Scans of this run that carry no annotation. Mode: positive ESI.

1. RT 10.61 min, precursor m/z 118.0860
strong (>30%): 118.0870
medium (5-30%): 116.9710 117.9699

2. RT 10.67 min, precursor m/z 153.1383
strong (>30%): 153.1386
medium (5-30%): 135.0942

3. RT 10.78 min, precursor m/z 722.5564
strong (>30%): 722.5585
weak (<5%): 87.0470 135.0057 184.0658 184.8833 284.8109 316.0127 329.0005 364.9758 379.2326 400.7234 413.3318 634.8154 720.5859

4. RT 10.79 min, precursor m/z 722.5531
strong (>30%): 722.5551
medium (5-30%): 184.0747
weak (<5%): 203.0555 216.9350 283.2944 296.8982 312.8792 414.4579 541.7106 545.7422 653.8828 666.5428 681.5797 693.2863

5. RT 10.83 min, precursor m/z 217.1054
strong (>30%): 217.1045
medium (5-30%): 80.9478 90.9734 132.0570 174.9546 178.1353 189.0910
weak (<5%): 151.9333 169.9520

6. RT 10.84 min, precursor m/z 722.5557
strong (>30%): 722.5577
medium (5-30%): 184.0733 184.8546 184.8970 287.0735 490.9795 604.5963 666.4960 683.0055 720.4687 720.4999 720.5925
weak (<5%): 164.9197 306.8669

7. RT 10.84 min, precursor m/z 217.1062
strong (>30%): 80.9470 217.1048
medium (5-30%): 90.9759 110.9119 132.9710 150.0747 192.9293

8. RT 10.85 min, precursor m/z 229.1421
strong (>30%): 229.1404
medium (5-30%): 119.9750 141.9953 142.9976 145.0769 148.0835 162.9975 181.9799 184.2107 189.1158 200.0469
weak (<5%): 145.9512 188.7820 189.9793

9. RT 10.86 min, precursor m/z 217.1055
strong (>30%): 217.1036
medium (5-30%): 80.9499 148.9368 151.9398 174.9338 175.0987 200.1032
weak (<5%): 153.9375

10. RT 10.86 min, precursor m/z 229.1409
strong (>30%): 229.1378
medium (5-30%): 90.0525 119.9759 145.9535 163.9296 182.1072 189.0808 213.1057
weak (<5%): 159.9679 181.9821

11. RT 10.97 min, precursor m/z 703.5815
strong (>30%): 184.0745 703.5810
medium (5-30%): 264.2716 520.5140 521.5207 682.5656
weak (<5%): 185.0740 252.2627 282.2824 284.8175 328.9250 339.0435 380.7267 508.6128

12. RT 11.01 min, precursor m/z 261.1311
strong (>30%): 261.1311
medium (5-30%): 80.9451 163.0724 184.1748 203.0878 203.1509 218.8571 220.0840 228.8978

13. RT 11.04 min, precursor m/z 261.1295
strong (>30%): 261.1323
medium (5-30%): 80.9501 123.0549 149.0600 164.0798 182.0519 202.8647 202.9031 203.9956 215.0089

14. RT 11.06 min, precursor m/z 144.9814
strong (>30%): 121.9656 144.9828
medium (5-30%): 85.0406 118.9834 127.9755 133.9607
weak (<5%): 122.9629 123.9679 135.9876

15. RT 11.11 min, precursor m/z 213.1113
strong (>30%): 213.1129
medium (5-30%): 131.0283 171.1905 183.9658 194.0584

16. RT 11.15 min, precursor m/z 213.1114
strong (>30%): 213.1152
medium (5-30%): 130.0847 153.1013 161.0592 172.0656 173.0931 194.0383
weak (<5%): 159.0950

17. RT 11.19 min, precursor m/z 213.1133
strong (>30%): 213.1134
medium (5-30%): 106.1012 111.1204 130.0906 137.0610

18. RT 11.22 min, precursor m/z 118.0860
strong (>30%): 118.0857
medium (5-30%): 116.9736 117.9574 117.9752 118.0421 118.1463

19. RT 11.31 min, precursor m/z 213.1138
strong (>30%): 213.1132
medium (5-30%): 130.0840 194.0665 195.1225

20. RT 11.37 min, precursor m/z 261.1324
strong (>30%): 261.1323
medium (5-30%): 80.9533 124.0854 135.0118 164.9820 194.0099 204.9898 217.1255 225.1067 227.0680 244.1189 246.0496
weak (<5%): 245.0590

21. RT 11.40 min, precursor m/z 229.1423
strong (>30%): 229.1411
medium (5-30%): 119.9752 183.9767 186.9753 189.1367
weak (<5%): 80.9460 141.9826 181.9762 183.7900 184.8901 188.9799 189.1025

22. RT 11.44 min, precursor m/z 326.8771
strong (>30%): 90.9769 158.9639 263.8904 284.8140
medium (5-30%): 80.9468 117.9599 134.9990 233.9036 244.9215 251.9032 261.8922 284.8867 284.9071 311.2913

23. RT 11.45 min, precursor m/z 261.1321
strong (>30%): 261.1325
medium (5-30%): 90.9802 178.1299 184.8846 190.1115 220.8651 227.0529 238.0001

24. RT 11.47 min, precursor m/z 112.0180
strong (>30%): 88.0042 97.0086 100.0108 109.0192
medium (5-30%): 88.0463 89.0012 93.0054 96.0658 98.0083 100.9830 101.0152 103.9510 107.0119 110.0142

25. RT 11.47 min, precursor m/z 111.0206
strong (>30%): 88.0046 97.0092 106.0142
medium (5-30%): 98.0070 100.0147 107.0124 109.0033 109.0182 111.0195

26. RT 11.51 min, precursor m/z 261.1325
strong (>30%): 261.1315
medium (5-30%): 80.9445 126.9630 185.8888 189.0827 217.0956 217.8667 221.1870 227.0630 232.1107
weak (<5%): 199.9705

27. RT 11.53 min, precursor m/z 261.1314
strong (>30%): 261.1303
medium (5-30%): 80.9431 90.9798 135.0023 205.1028 226.0314 235.2104 242.0100
weak (<5%): 226.2631 226.9458 237.9635 259.2015

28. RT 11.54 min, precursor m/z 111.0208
strong (>30%): 88.0043 97.0100 106.0144
medium (5-30%): 83.9979 98.0076 100.0155 107.0103 109.0201
weak (<5%): 77.9977 99.9898 105.9448 108.8600

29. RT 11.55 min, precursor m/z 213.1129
strong (>30%): 213.1143
medium (5-30%): 132.0663 161.0898 196.0608 197.1103

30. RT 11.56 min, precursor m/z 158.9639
strong (>30%): 90.9783
medium (5-30%): 115.9613 158.9642
weak (<5%): 116.9767

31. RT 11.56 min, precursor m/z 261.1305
strong (>30%): 261.1317
medium (5-30%): 128.8927 133.9733 143.0842 158.9447 158.9647 184.8866 190.1082 205.0417 219.1059 234.2071 237.9264 238.0030 243.1236

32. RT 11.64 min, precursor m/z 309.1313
strong (>30%): 309.1271
medium (5-30%): 80.9461 82.9441 90.9774 95.0856 107.9698 159.9991 180.0695 184.8923 238.9127 243.0505 244.9665 281.9945 307.2642

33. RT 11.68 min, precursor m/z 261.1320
strong (>30%): 261.1291
medium (5-30%): 90.9769 161.1009 220.8656 244.1743 244.7822 259.1189

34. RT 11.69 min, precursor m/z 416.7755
strong (>30%): 80.9475 184.8898
medium (5-30%): 82.9462 90.9784 175.8728 184.8320 191.0347 248.8660 248.8935 250.8601 251.9911 369.7406 396.0244 398.1033

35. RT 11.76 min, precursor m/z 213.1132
strong (>30%): 213.1123
medium (5-30%): 110.0570 170.1943 179.0917 211.0918

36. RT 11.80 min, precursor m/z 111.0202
strong (>30%): 88.0034 97.0092 109.0183
medium (5-30%): 78.9984 90.0852 92.1119 96.0105 98.0014 100.0139 106.0146 111.0215
weak (<5%): 88.0625 91.0652

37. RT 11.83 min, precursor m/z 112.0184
strong (>30%): 88.0046 97.0105 106.0141 109.0211
medium (5-30%): 89.0012 93.0026 93.9995 96.9847 98.0072 100.0134 107.0117 107.9457

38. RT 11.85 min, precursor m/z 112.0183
strong (>30%): 88.0053 97.0096 106.0169 109.0192
medium (5-30%): 79.9954 89.0033 98.0094 100.0154 107.0047 109.9905 110.0152

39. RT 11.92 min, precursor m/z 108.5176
strong (>30%): 80.9373

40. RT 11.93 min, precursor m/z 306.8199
strong (>30%): 80.9463 305.1568
medium (5-30%): 90.9783 118.9762 138.9073 184.8897 185.0601 219.1883 236.8840 244.8712 258.8136 266.1314 305.1288 305.3047

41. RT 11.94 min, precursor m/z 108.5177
strong (>30%): 106.0108

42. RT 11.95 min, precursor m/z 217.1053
strong (>30%): 217.1053
medium (5-30%): 80.9453 151.9442
weak (<5%): 90.9781 133.9270 148.9587 153.9343 160.0535 162.1171 174.9609 175.0975 215.1290

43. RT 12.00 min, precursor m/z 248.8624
strong (>30%): 80.9469 124.0874
medium (5-30%): 82.9422 107.9640 177.1183 192.9825 206.1370 207.9548 247.1636

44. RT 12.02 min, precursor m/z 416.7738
strong (>30%): 80.9468 82.9438
medium (5-30%): 90.9770 171.0468 184.8859 248.8604 277.1537 300.8068 332.8972 337.9019 358.1196 372.7968 382.7654 414.3167

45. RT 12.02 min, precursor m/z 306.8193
strong (>30%): 305.1548
medium (5-30%): 80.9495 90.9758 107.9671 138.8836 138.9048 140.9016 188.0820 188.9023 213.2582 225.0694 245.8502 305.2309 305.2901

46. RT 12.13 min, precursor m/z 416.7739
strong (>30%): 80.9476
medium (5-30%): 82.9440 107.9658 133.9716 162.9968 226.9474 230.9849 248.8578 321.8676 327.1661 379.2947 398.0966 414.2872 414.4095

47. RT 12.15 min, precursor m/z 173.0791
strong (>30%): 173.0797
medium (5-30%): 115.0846 130.0609 157.0876
weak (<5%): 151.9432

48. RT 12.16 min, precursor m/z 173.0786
strong (>30%): 173.0800
medium (5-30%): 89.0703 111.9254 130.0632 131.0800 133.9334 157.0743
weak (<5%): 150.9391

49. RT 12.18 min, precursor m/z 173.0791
strong (>30%): 173.0794
medium (5-30%): 130.0665

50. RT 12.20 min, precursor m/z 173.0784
strong (>30%): 173.0796
medium (5-30%): 130.0623 132.1028
weak (<5%): 119.9757

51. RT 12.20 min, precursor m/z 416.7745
strong (>30%): 80.9475
medium (5-30%): 82.9461 90.9711 149.0241 180.9621 185.8891 190.9123 242.8541 247.8834 248.8606 250.8990 346.7831 370.7968 370.8813

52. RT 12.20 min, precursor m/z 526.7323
strong (>30%): 190.8997
medium (5-30%): 90.9764 140.0689 184.8855 198.8691 208.9127 208.9436 210.9211 226.9469 285.8397 290.9425 312.9018 424.8232 524.3345

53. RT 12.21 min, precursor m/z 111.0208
strong (>30%): 88.0044 96.9854 97.0085 98.0067 100.0129 106.0137 109.0174 111.0191
medium (5-30%): 99.8851 105.9830 107.0146

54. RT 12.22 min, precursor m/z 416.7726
strong (>30%): 80.9474 82.9430
medium (5-30%): 90.9771 107.9672 163.9109 184.8931 190.9107 192.8749 216.9195 242.8318 248.8796 299.8269 398.1032 414.2964

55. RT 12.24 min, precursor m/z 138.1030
strong (>30%): 80.9480
medium (5-30%): 120.0438

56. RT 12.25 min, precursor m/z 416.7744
strong (>30%): 80.9479
medium (5-30%): 123.9390 162.9778 184.8887 190.0161 190.8945 208.9168 231.7901 250.8616 280.9033 358.0237 360.7701 414.2870 414.3361

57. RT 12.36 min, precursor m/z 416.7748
strong (>30%): 80.9472
medium (5-30%): 82.9444 90.9785 107.9659 108.0438 162.9895 185.8989 190.9119 303.8119 361.1429 376.7992 414.2875 415.1189 415.2137

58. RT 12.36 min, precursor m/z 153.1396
strong (>30%): 153.1399
medium (5-30%): 111.0738
weak (<5%): 134.9328

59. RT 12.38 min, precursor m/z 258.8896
strong (>30%): 90.9768
medium (5-30%): 136.0801 154.0592 156.9737 177.0818 206.1154 212.1063 257.1402 257.1780
weak (<5%): 200.8644

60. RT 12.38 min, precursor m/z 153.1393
strong (>30%): 153.1396
medium (5-30%): 97.0052
weak (<5%): 74.9363 111.0195 126.1099

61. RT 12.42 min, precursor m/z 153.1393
strong (>30%): 153.1401
medium (5-30%): 95.0804 111.0207 111.0909 112.0858
weak (<5%): 136.0372

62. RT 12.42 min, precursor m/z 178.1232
strong (>30%): 178.1203
medium (5-30%): 91.0554 119.0495 120.0582 134.0910 153.9184
weak (<5%): 128.9665 135.9249

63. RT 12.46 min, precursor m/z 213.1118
strong (>30%): 213.1143
medium (5-30%): 101.0681 146.0848 154.0990 167.0701

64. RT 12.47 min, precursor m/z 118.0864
strong (>30%): 118.0867
medium (5-30%): 116.9744 117.0655 117.1231 117.9594 118.0555 118.1253

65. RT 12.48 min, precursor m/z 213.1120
strong (>30%): 213.1111
medium (5-30%): 82.9458 130.0807 149.0727 173.0944 186.1308

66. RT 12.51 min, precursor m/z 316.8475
strong (>30%): 80.9478
medium (5-30%): 82.9444 90.9789 125.0712 135.0003 148.0496 148.9240 190.8996 195.0579 205.0903 247.9743 292.8929 298.2038 315.1599

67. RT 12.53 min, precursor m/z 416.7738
strong (>30%): 80.9489 82.9443 190.9017
medium (5-30%): 90.9755 98.9174 147.0802 160.1759 192.0349 218.9236 232.0539 246.9427 284.8134 298.8499 357.9011

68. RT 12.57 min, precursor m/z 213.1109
strong (>30%): 213.1134
medium (5-30%): 124.0393 133.9296 143.0038 173.0020 184.1208
weak (<5%): 168.1016

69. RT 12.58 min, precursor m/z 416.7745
strong (>30%): 80.9477 82.9452
medium (5-30%): 90.9773 132.9646 135.1173 190.9018 216.9220 248.8529 252.8429 302.8102 327.9810 339.2944 374.0111 414.3290

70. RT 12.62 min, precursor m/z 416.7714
strong (>30%): 80.9480
medium (5-30%): 82.9437 90.9748 107.9661 184.8902 189.0348 190.9038 210.0837 212.9658 226.9501 242.8556 250.9181 356.0976 415.2376

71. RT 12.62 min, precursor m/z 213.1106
strong (>30%): 213.1100
medium (5-30%): 145.0753

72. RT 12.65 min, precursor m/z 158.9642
strong (>30%): 90.9763
medium (5-30%): 89.0146 113.0361 141.0128 158.9626
weak (<5%): 91.9855 101.0008 102.1298

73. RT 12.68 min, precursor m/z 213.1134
strong (>30%): 213.1134
medium (5-30%): 130.0826 139.0756 153.1610 195.0963

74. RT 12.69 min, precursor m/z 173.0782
strong (>30%): 173.0783
medium (5-30%): 88.0762
weak (<5%): 130.0596

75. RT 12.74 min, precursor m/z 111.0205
strong (>30%): 88.0036 97.0090 98.0097 106.0177
medium (5-30%): 78.9969 96.0796 100.9482 101.0133 102.9546 109.0149

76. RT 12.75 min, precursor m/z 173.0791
strong (>30%): 173.0781
medium (5-30%): 130.0607 158.0813
weak (<5%): 90.9745

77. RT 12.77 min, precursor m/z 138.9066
strong (>30%): 80.9476
medium (5-30%): 94.0669 95.0892 96.9416 99.0911

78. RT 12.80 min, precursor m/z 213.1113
strong (>30%): 213.1141
medium (5-30%): 112.0707 173.0907 184.0809 195.1314
weak (<5%): 181.0790

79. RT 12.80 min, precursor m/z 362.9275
strong (>30%): 80.9492 90.9759 158.9618 226.9508
medium (5-30%): 107.9640 115.9669 138.9086 206.8947 234.1433 249.0700 249.1819 292.9501 342.9742 343.1815

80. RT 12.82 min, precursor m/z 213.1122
strong (>30%): 213.1086
medium (5-30%): 111.0323

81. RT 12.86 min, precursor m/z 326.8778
strong (>30%): 90.9771 158.9632 261.8969 279.9036
medium (5-30%): 80.9458 116.9748 125.0230 169.1259 175.1238 216.9219 233.9013 263.8944 270.1231 281.9017

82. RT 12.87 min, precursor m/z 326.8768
strong (>30%): 90.9768 158.9622
medium (5-30%): 113.1306 136.1241 228.9050 235.8959 240.8817 244.2967 258.8165 261.8946 283.0735 284.9188 285.8109 302.9290

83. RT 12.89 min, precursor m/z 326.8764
strong (>30%): 90.9761 158.9653 279.9092
medium (5-30%): 138.9066 165.1014 184.8951 208.9134 210.8826 230.8765 238.8828 245.8940 261.8948 268.0727 284.9134

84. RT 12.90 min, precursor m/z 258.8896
strong (>30%): 90.9762
medium (5-30%): 82.9465 87.9797 108.9851 122.9782 124.0873 147.0891 152.9861 162.9784 190.0029 190.1386 218.9232 257.1364 257.1748

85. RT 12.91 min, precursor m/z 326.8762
strong (>30%): 90.9764 158.9631 261.8952
medium (5-30%): 162.0425 190.8966 216.9233 222.8642 242.8495 243.8846 245.8768 263.8842 284.8106 284.9070 325.2587

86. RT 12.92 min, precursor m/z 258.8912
strong (>30%): 90.9767
medium (5-30%): 82.9450 108.0851 124.1200 158.9609 171.9951 190.9001 190.9664 216.1079 238.0029 240.0859 241.0979 257.1266 257.1634

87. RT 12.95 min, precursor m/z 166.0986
strong (>30%): 124.0861 166.0969
medium (5-30%): 80.9468 118.9553 124.0469 125.0785
weak (<5%): 121.0751 122.0559

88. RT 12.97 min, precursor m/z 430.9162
strong (>30%): 226.9538
medium (5-30%): 80.9472 82.9473 90.9799 101.0731 125.0310 134.9976 147.0134 158.9603 232.8954 254.8189 360.8924 390.9612 428.9855

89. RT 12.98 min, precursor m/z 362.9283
strong (>30%): 90.9766 226.9521
medium (5-30%): 96.9258 134.9993 184.8890 196.9615 242.8430 265.9887 296.9740 316.7713 318.8820 324.9497 343.1151 361.1972

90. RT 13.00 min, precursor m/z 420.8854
strong (>30%): 216.9222 226.9520
medium (5-30%): 80.9480 90.9763 148.9379 152.9514 158.9673 184.8895 218.9196 254.8286 254.8935 284.8207 293.9354 352.8195

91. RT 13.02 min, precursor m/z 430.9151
strong (>30%): 226.9522
medium (5-30%): 80.9470 90.9772 158.9637 252.8786 264.8607 294.9389 315.9726 337.3301 384.9371 390.9525 428.2783 429.2892 429.3257

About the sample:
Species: Mus musculus
Instrument: Bruker impact HD (Q-TOF)
Time: embryonic day 15.5
Study: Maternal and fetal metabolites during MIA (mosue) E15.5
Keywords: pregnancy, microbiome, fetomaternal, E15.5
